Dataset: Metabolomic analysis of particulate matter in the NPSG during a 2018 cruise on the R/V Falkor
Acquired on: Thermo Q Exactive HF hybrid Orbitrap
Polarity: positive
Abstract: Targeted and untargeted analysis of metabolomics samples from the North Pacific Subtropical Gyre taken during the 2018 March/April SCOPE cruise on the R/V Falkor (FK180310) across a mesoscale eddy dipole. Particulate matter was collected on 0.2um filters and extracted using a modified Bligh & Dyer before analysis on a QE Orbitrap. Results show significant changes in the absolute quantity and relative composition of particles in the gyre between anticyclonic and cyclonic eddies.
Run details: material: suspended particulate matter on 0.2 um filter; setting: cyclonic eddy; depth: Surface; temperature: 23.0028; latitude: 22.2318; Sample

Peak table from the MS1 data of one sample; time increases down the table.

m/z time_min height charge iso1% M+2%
84.056 19.05 7.6e4 - - -
152.047 19.05 7.3e4 - - -
179.997 19.05 6.9e4 - - -
172.097 19.05 5.4e4 - - -
154.948 19.05 5.2e4 - - -
131.082 19.05 5.0e4 - - -
228.069 19.05 4.8e4 - - -
239.964 19.05 4.8e4 - - -
158.165 19.05 4.2e4 - - -
105.066 19.05 3.6e4 - - -
160.012 19.05 3.6e4 - - -
296.258 19.05 3.5e4 - - -
236.953 19.09 8.9e4 - - -
302.925 19.09 6.7e4 - - -
237.001 19.09 4.4e4 - - -
238.951 19.09 4.2e4 - - -
94.546 19.11 1.8e5 - - -
87.045 19.11 3.8e4 - - -
237.954 19.12 4.9e4 - - -
245.969 19.12 3.8e4 - - -
299.149 19.12 3.7e4 - - -
101.026 19.14 1.2e5 - - -
303.959 19.14 4.9e4 - - -
345.916 19.14 4.3e4 - - -
411.989 19.14 3.9e4 - - -
177.091 19.14 3.8e4 - - -
364.196 19.14 3.8e4 - - -
105.954 19.14 3.6e4 - - -
183.138 19.15 3.7e4 - - -
128.019 19.15 3.6e4 - - -
350.181 19.15 3.6e4 - - -
102.022 19.17 1.3e5 - - -
251.128 19.17 3.6e4 - - -
121.065 19.19 4.2e4 - - -
408.223 19.19 3.5e4 - - -
116.002 19.20 2.2e5 - - -
73.077 19.20 3.6e4 - - -
143.154 19.22 4.9e4 - - -
294.191 19.23 4.1e4 - - -
167.071 19.25 3.7e4 - - -
118.035 19.26 1.5e5 - - -
142.123 19.29 3.6e4 - - -
143.030 19.31 4.2e4 - - -
223.096 19.31 4.0e4 - - -
95.050 19.32 6.8e4 - - -
98.097 19.39 5.1e4 - - -
279.159 19.40 3.8e4 - - -
95.049 19.42 5.2e4 - - -
368.897 19.46 5.2e4 - - -
94.546 19.55 1.8e5 - - -
245.969 19.55 4.0e4 - - -
95.049 19.58 7.2e4 - - -
178.963 19.58 5.6e4 - - -
289.958 19.58 4.5e4 - - -
654.777 19.58 3.9e4 - - -
356.279 19.58 3.5e4 - - -
219.989 19.60 2.0e5 1 26 30
222.953 19.60 6.0e4 - - -
220.920 19.61 9.7e4 - - -
244.935 19.63 2.1e5 - - -
261.946 19.63 1.0e5 - - -
260.912 19.64 1.4e5 - - -
150.001 19.64 8.1e4 - - -
140.017 19.66 1.1e5 - - -
286.924 19.66 9.0e4 - - -
94.546 19.67 1.9e5 - - -
80.980 19.67 1.1e5 - - -
326.884 19.67 7.6e4 - - -
285.131 19.67 6.9e4 - - -
285.961 19.67 4.4e4 - - -
239.089 19.67 3.5e4 - - -
284.927 19.69 2.4e5 - - -
218.955 19.69 9.9e4 - - -
188.948 19.69 6.3e4 - - -
227.321 19.69 5.4e4 - - -
98.991 19.69 5.2e4 - - -
138.983 19.69 5.1e4 - - -
366.876 19.69 3.8e4 - - -
416.870 19.71 1.7e5 - - -
174.946 19.71 1.2e5 - - -
283.115 19.71 9.6e4 - - -
177.976 19.71 7.6e4 - - -
165.064 19.71 5.2e4 - - -
350.899 19.72 1.5e5 1 35 -
179.010 19.72 8.3e4 - - -
392.855 19.72 7.5e4 - - -
288.924 19.72 6.2e4 - - -
242.914 19.73 2.5e5 - - -
294.952 19.73 1.8e5 - - -
313.996 19.73 1.4e5 - - -
187.978 19.73 1.1e5 - - -
271.115 19.73 1.1e5 - - -
300.904 19.73 7.6e4 - - -
128.846 19.73 7.4e4 - - -
325.162 19.73 6.7e4 - - -
310.906 19.73 6.5e4 - - -
239.127 19.73 4.6e4 - - -
163.978 19.75 6.7e4 - - -
369.188 19.76 7.6e4 - - -
385.183 19.76 7.2e4 - - -
417.871 19.76 5.7e4 - - -
297.131 19.76 5.1e4 - - -
108.081 19.76 5.1e4 - - -
227.970 19.78 1.8e5 - - -
116.071 19.78 1.2e5 - - -
396.865 19.78 1.0e5 - - -
80.948 19.80 1.8e5 - - -
226.905 19.80 1.8e5 - - -
120.940 19.80 1.5e5 - - -
482.842 19.80 1.2e5 - - -
354.877 19.80 1.2e5 - - -
376.878 19.80 9.7e4 - - -
285.928 19.80 9.1e4 - - -
239.089 19.80 5.1e4 - - -
94.546 19.81 2.0e5 - - -
227.325 19.81 1.0e5 - - -
82.945 19.81 7.0e4 - - -
270.895 19.81 6.9e4 - - -
295.115 19.81 5.0e4 - - -
129.332 19.83 2.3e5 - - -
167.154 19.83 6.7e4 - - -
295.152 19.84 1.3e5 - - -
115.123 19.84 1.1e5 - - -
343.173 19.84 7.8e4 - - -
180.940 19.84 6.4e4 - - -
94.546 19.86 2.5e5 - - -
402.871 19.86 2.4e5 - - -
524.813 19.86 1.0e5 - - -
164.920 19.86 8.0e4 - - -
209.079 19.87 6.0e4 - - -
60.056 19.89 1.5e5 - - -
122.071 19.89 9.9e4 - - -
522.838 19.89 6.1e4 - - -
214.939 19.90 2.4e5 - - -
186.912 19.90 1.4e5 - - -
253.962 19.90 1.1e5 - - -
332.869 19.92 2.5e5 - - -
254.913 19.92 1.8e5 - - -
267.121 19.92 1.4e5 - - -
418.847 19.92 1.4e5 - - -
227.321 19.92 1.2e5 - - -
111.056 19.92 1.1e5 - - -
480.849 19.92 1.1e5 - - -
165.012 19.92 1.1e5 - - -
251.126 19.92 8.8e4 - - -
118.123 19.92 6.6e4 - - -
152.948 19.92 6.1e4 - - -
95.061 19.92 6.0e4 - - -
88.076 19.93 2.3e5 - - -
266.223 19.93 7.5e4 - - -
400.838 19.93 6.4e4 - - -
254.932 19.95 2.5e5 - - -
248.931 19.95 1.1e5 - - -
188.948 19.95 7.6e4 - - -
80.980 19.95 6.7e4 - - -
135.102 19.96 1.3e5 - - -
385.183 19.96 8.9e4 - - -
440.829 19.98 2.5e5 - - -
352.876 19.98 1.7e5 - - -
638.778 19.98 1.2e5 - - -
228.902 19.98 1.1e5 - - -
348.878 19.98 9.3e4 - - -
237.146 19.98 8.5e4 - - -
426.850 19.99 1.5e5 - - -
311.146 19.99 9.5e4 - - -
270.894 19.99 8.5e4 - - -
84.964 19.99 8.2e4 - - -
313.163 19.99 6.6e4 - - -
531.817 20.01 2.5e5 - - -
266.929 20.01 2.2e5 - - -
505.838 20.01 1.0e5 - - -
228.940 20.01 9.5e4 - - -
294.913 20.01 7.0e4 - - -
294.873 20.02 1.6e5 - - -
637.782 20.02 1.4e5 - - -
522.840 20.02 9.8e4 - - -
335.978 20.02 9.1e4 - - -
157.084 20.02 8.5e4 - - -
532.814 20.04 2.3e5 - - -
398.841 20.04 1.8e5 - - -
376.859 20.04 1.1e5 - - -
438.833 20.04 1.0e5 - - -
333.902 20.04 1.0e5 - - -
608.796 20.04 9.3e4 - - -
285.131 20.04 8.5e4 - - -
444.905 20.04 7.4e4 - - -
227.325 20.05 1.4e5 - - -
128.876 20.05 1.4e5 - - -
709.783 20.05 1.3e5 - - -
113.060 20.05 1.1e5 - - -
95.024 20.05 7.3e4 - - -
129.031 20.07 2.5e5 - - -
781.303 20.07 1.3e5 - - -
783.777 20.07 7.2e4 - - -
762.760 20.07 6.9e4 - - -
790.822 20.08 1.3e5 - - -
386.888 20.08 7.8e4 - - -
315.937 20.08 6.3e4 - - -
102.975 20.10 9.1e4 - - -
234.077 20.10 8.7e4 - - -
